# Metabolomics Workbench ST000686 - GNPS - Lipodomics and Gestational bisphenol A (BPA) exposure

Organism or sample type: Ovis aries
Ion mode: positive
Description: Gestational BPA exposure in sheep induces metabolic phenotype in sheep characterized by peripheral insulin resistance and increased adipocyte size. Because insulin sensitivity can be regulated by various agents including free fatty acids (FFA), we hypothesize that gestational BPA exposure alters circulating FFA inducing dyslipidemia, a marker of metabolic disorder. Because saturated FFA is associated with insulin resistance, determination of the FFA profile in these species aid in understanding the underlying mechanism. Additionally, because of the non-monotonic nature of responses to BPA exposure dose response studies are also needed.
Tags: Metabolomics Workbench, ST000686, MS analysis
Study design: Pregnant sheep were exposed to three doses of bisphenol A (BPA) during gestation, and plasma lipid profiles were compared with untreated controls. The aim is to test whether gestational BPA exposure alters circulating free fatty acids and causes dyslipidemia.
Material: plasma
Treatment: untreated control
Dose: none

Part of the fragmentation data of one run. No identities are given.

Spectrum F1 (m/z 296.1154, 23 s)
96.9220 [609] 104.1085 [986] 112.8933 [1104] 114.8932 [10000] 116.8907 [8462] 136.9388 [823] 138.9388 [1769] 236.9901 [1209] 238.8794 [719] 279.1641 [636]

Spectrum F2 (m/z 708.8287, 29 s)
136.9415 [2756] 234.9157 [5845] 316.9198 [6812] 332.8945 [7080] 414.8973 [3799] 453.1692 [2527] 512.8723 [7842] 610.8506 [10000] 610.9838 [2437] 708.8315 [7139]

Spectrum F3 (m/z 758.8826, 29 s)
218.9445 [2379] 300.9459 [2795] 316.9206 [5840] 480.9256 [4636] 496.9013 [2344] 562.9281 [2294] 578.9069 [4404] 594.8752 [2208] 660.9089 [3384] 758.8829 [10000]

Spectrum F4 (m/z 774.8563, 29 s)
218.9447 [3132] 234.9174 [2554] 316.9193 [7397] 414.8958 [3784] 496.8979 [4622] 578.9003 [4458] 594.8751 [8047] 676.8760 [4028] 714.7502 [2385] 774.8575 [10000]

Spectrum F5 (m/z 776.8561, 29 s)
316.9196 [4915] 318.9201 [5925] 496.8991 [3867] 580.8937 [5556] 596.8726 [4116] 618.8348 [5294] 678.8716 [10000] 716.8282 [4509] 716.9374 [3799] 776.8532 [6212]

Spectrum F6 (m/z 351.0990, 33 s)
101.0596 [498] 104.9937 [928] 112.8954 [586] 179.1009 [295] 252.9185 [438] 268.8322 [723] 268.9935 [904] 291.1507 [376] 305.0993 [192] 351.0982 [10000]

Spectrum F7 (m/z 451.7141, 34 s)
89.0617 [3621] 133.0871 [4426] 175.0173 [3806] 239.1462 [1483] 239.1554 [4449] 354.0813 [3609] 396.0992 [1908] 398.3129 [5739] 417.3071 [1959] 435.1629 [10000]

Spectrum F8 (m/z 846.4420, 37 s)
119.0858 [1495] 281.1385 [693] 415.2119 [10000] 432.2388 [4275] 846.4426 [1770]

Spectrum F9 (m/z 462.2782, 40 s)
119.0856 [2391] 120.0888 [1412] 121.0916 [365] 135.0804 [638] 136.0833 [476] 416.2150 [638] 417.2183 [4038] 445.1217 [272] 445.2119 [242] 462.2768 [10000]

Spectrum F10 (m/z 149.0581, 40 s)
51.0251 [533] 53.0416 [555] 65.0410 [1345] 77.0400 [4312] 93.0363 [512] 105.0344 [6855] 121.0290 [1855] 133.0667 [327] 149.0595 [10000]

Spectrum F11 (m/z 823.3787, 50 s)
409.1754 [1903] 437.1933 [10000] 823.3801 [4675]

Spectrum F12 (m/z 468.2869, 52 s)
100.1121 [3501] 239.1485 [558] 331.1307 [1030] 377.0890 [647] 387.1909 [916] 395.0999 [2146] 427.1360 [556] 433.1556 [539] 451.1636 [6455] 468.2858 [10000]

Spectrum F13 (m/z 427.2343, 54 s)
59.0633 [4678] 119.0846 [1288] 133.0863 [994] 159.0800 [402] 262.9810 [557] 344.9868 [537] 345.2383 [1166] 409.3161 [504] 410.3207 [1393] 427.2375 [10000]

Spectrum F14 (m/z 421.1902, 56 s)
153.0736 [10000] 256.9661 [4711] 257.0010 [3927] 287.1496 [5809] 338.9665 [7668] 339.2190 [4059] 361.1549 [5586] 361.2049 [9774] 361.2689 [3724] 379.2109 [4769]

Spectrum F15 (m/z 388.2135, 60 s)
129.0527 [1212] 157.1020 [734] 163.0753 [961] 175.0155 [3176] 231.0768 [979] 315.1335 [5459] 371.1963 [10000] 371.2798 [734] 371.3128 [1394] 388.2124 [5894]

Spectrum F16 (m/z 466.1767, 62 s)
337.0229 [4392] 350.0959 [706] 365.1291 [405] 393.0857 [10000] 406.1648 [1472] 449.1473 [8306] 466.1762 [3538]

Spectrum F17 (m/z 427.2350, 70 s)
59.0618 [4437] 119.0852 [2649] 139.1130 [672] 262.9809 [769] 329.1228 [1377] 344.9822 [529] 347.1500 [707] 367.2478 [1091] 409.3383 [2688] 427.2332 [10000]

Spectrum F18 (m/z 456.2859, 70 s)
59.0630 [452] 88.0769 [548] 88.1136 [848] 98.0985 [198] 100.1119 [297] 156.1378 [2976] 385.3416 [297] 397.2012 [203] 403.3513 [358] 456.2879 [10000]

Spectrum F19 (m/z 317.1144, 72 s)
95.0827 [199] 98.9768 [511] 110.1098 [171] 136.9427 [191] 246.2262 [481] 256.9648 [2235] 264.2421 [583] 282.2527 [1642] 300.2582 [531] 317.1148 [10000]

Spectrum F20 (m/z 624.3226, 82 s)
104.1074 [2598] 105.1094 [634] 146.9831 [503] 461.2019 [3259] 483.2478 [4634] 507.2504 [3365] 542.3212 [9246] 564.3078 [1712] 566.3217 [3651] 624.3214 [10000]

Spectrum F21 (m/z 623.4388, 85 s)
104.1069 [2120] 323.1959 [473] 483.2472 [142] 534.3513 [100] 541.1464 [100] 542.3236 [138] 566.3253 [297] 623.4410 [10000]

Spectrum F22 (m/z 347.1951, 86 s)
149.0256 [159] 329.2399 [236] 347.1955 [10000]

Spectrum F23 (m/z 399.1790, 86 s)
119.0868 [240] 199.0720 [328] 279.1638 [286] 299.1618 [623] 338.9698 [767] 339.1682 [663] 339.2185 [248] 341.1780 [271] 357.1778 [393] 399.1817 [10000]

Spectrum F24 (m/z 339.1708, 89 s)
133.0647 [4543] 189.1261 [8657] 227.0819 [771] 256.9645 [1196] 274.9715 [755] 279.2320 [549] 283.1425 [2053] 303.2294 [770] 321.2772 [1632] 339.1705 [10000]

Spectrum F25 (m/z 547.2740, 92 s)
104.1084 [1202] 119.0863 [3244] 133.0858 [757] 184.0728 [10000] 185.0760 [2674] 404.2276 [848] 427.1672 [581] 488.2278 [828] 529.3505 [3252] 530.3773 [1973]

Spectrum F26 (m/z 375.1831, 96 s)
157.1005 [1125] 173.0578 [825] 225.0914 [1013] 256.9680 [588] 293.1800 [909] 311.1866 [953] 325.2324 [487] 333.1677 [863] 358.2646 [384] 375.1826 [10000]

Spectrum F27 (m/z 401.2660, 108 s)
85.0297 [442] 281.1789 [3584] 299.1898 [1405] 319.1949 [274] 341.0939 [975] 341.1898 [1017] 341.2365 [283] 343.1942 [1841] 359.1878 [285] 401.2670 [10000]

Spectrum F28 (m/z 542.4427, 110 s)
104.1070 [425] 215.1266 [2122] 283.2625 [2849] 483.2483 [1896] 504.3418 [239] 505.2789 [319] 505.3495 [319] 506.3557 [462] 525.3341 [284] 542.4415 [10000]

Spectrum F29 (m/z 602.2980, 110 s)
104.1080 [682] 485.2606 [5171] 544.3370 [9058] 602.2938 [10000]

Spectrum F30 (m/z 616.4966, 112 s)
89.0603 [264] 133.0861 [464] 134.0880 [242] 177.1117 [260] 178.1159 [159] 415.2528 [289] 416.2557 [1138] 417.2598 [1395] 599.4625 [353] 616.4894 [10000]

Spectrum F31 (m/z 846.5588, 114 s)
463.2201 [1489] 485.2643 [1462] 544.3361 [6113] 566.3179 [911] 846.5565 [10000]

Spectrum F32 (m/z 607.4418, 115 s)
71.0746 [151] 86.0979 [796] 104.1080 [182] 319.1970 [160] 325.2275 [215] 326.2082 [403] 473.2707 [130] 536.3736 [635] 577.3256 [215] 607.4446 [10000]

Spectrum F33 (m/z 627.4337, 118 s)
104.1075 [368] 325.2112 [5054] 463.2179 [260] 464.2213 [591] 486.2664 [795] 510.3496 [219] 545.3421 [1819] 627.4321 [10000]

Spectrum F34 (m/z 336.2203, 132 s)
295.1955 [10000] 313.2049 [3545] 319.2942 [419]

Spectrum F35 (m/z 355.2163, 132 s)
295.1942 [10000] 313.2048 [3476] 355.2173 [745]

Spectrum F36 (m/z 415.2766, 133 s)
295.1944 [10000] 313.2047 [3564] 355.2161 [1003] 355.2527 [482]

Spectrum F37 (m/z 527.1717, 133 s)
184.0732 [1600] 185.0757 [898] 186.0798 [926] 187.0807 [319] 327.2001 [351] 457.1487 [1035] 471.1091 [1510] 510.1887 [1282] 510.4123 [575] 527.1723 [10000]

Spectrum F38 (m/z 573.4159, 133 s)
256.9653 [104] 453.1821 [2417] 457.1426 [348] 471.1939 [744] 513.2014 [235] 532.1707 [613] 573.4155 [10000]

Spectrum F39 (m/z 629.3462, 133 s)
89.0605 [2322] 133.0858 [4636] 134.0888 [634] 177.1118 [1978] 178.1165 [699] 415.2531 [8576] 416.2565 [10000] 488.2858 [1583] 547.3552 [4078] 612.4722 [1919]

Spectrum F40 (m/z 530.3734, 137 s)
341.3048 [1090] 347.3127 [401] 471.2955 [3765] 530.3735 [10000]

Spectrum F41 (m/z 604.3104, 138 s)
146.9814 [900] 341.3042 [1014] 487.2793 [4031] 546.3514 [9937] 589.4290 [1246] 604.3099 [10000]

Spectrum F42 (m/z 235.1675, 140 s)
57.0715 [660] 101.0585 [197] 118.1241 [160] 179.1042 [2136] 205.0999 [141] 219.1150 [218] 220.1262 [1603] 235.1683 [10000]

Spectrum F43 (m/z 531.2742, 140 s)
119.0857 [6411] 133.0646 [1082] 235.1483 [326] 307.1179 [428] 397.2010 [667] 411.1807 [541] 472.3049 [906] 531.2742 [10000]

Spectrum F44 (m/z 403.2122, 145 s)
284.2713 [224] 321.2099 [3416] 339.2209 [1064] 343.2003 [1412] 361.2000 [252] 386.2939 [195] 403.2110 [10000]

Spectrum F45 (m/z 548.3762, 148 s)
104.1073 [885] 146.9812 [542] 341.3047 [406] 343.3109 [560] 487.2791 [633] 488.2824 [2166] 489.2854 [10000]

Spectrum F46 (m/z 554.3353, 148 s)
104.1073 [1880] 184.0733 [564] 203.0080 [837] 262.0805 [756] 447.2192 [356] 487.2786 [447] 489.2843 [696] 498.3480 [477] 502.7784 [479] 554.3336 [10000]

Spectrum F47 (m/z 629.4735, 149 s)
104.1071 [1192] 105.1114 [419] 465.2387 [158] 466.2386 [245] 487.2809 [168] 488.2808 [492] 546.3585 [133] 547.3571 [1221] 569.3345 [154] 629.4763 [10000]

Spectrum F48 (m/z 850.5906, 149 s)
465.2337 [1652] 487.2794 [1486] 546.3519 [6758] 568.3337 [695] 850.5879 [10000]

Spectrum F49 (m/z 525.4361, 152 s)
86.0979 [497] 104.1082 [2834] 105.1113 [865] 125.0003 [809] 184.0738 [10000] 185.0766 [3939] 342.3094 [798] 507.3654 [6246] 523.6865 [585]

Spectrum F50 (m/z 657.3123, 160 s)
528.1878 [556] 581.2407 [1357] 582.2449 [1121] 583.2473 [1098] 584.2496 [3254] 637.3035 [3208] 638.3054 [3501] 639.3118 [872] 640.3121 [10000] 657.3105 [1180]

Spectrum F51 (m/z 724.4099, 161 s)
88.0771 [9032] 88.1134 [10000] 581.2448 [605] 637.3065 [1362] 722.0597 [472]

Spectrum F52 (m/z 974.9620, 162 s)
581.2413 [1210] 637.3039 [10000] 638.3070 [2101] 654.3301 [1641] 659.2856 [7329] 660.2893 [1278] 974.9575 [5928]

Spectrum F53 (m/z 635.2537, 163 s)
361.1570 [671] 417.2221 [432] 437.1905 [553] 467.0950 [610] 471.2293 [536] 553.2537 [10000] 577.3423 [509] 581.2425 [1744] 614.8532 [700]

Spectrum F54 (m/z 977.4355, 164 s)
659.2870 [10000] 660.2894 [1823] 977.4371 [7036]

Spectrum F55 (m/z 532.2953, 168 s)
119.0858 [10000] 120.0891 [3920] 133.0647 [1727] 134.0678 [614] 307.1174 [565] 308.1200 [430] 397.2017 [491] 398.2042 [1109] 411.1804 [512] 412.1856 [950]

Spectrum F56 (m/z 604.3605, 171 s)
74.0982 [3137] 119.0855 [235] 325.2722 [266] 326.2743 [346] 487.2773 [626] 526.8973 [174] 531.2717 [699] 546.3511 [1427] 551.3225 [188] 604.3630 [10000]

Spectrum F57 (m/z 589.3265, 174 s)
59.0628 [3682] 589.3267 [10000]

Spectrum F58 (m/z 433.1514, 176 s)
147.1163 [307] 215.1421 [358] 223.0471 [391] 245.0000 [283] 279.1169 [377] 321.0276 [1076] 377.0930 [2069] 416.2104 [276] 416.2493 [442] 433.1538 [10000]

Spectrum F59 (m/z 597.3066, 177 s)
59.0628 [1313] 455.1380 [1624] 473.1498 [87] 493.2444 [115] 537.1919 [72] 537.2863 [240] 537.3162 [144] 539.3923 [90] 595.3852 [76] 597.3098 [10000]

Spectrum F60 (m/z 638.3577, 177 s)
100.1121 [1230] 337.0233 [587] 393.0880 [559] 394.0908 [513] 525.1818 [721] 526.1835 [2220] 539.2558 [1446] 581.2426 [1234] 582.2466 [7197] 638.3622 [10000]
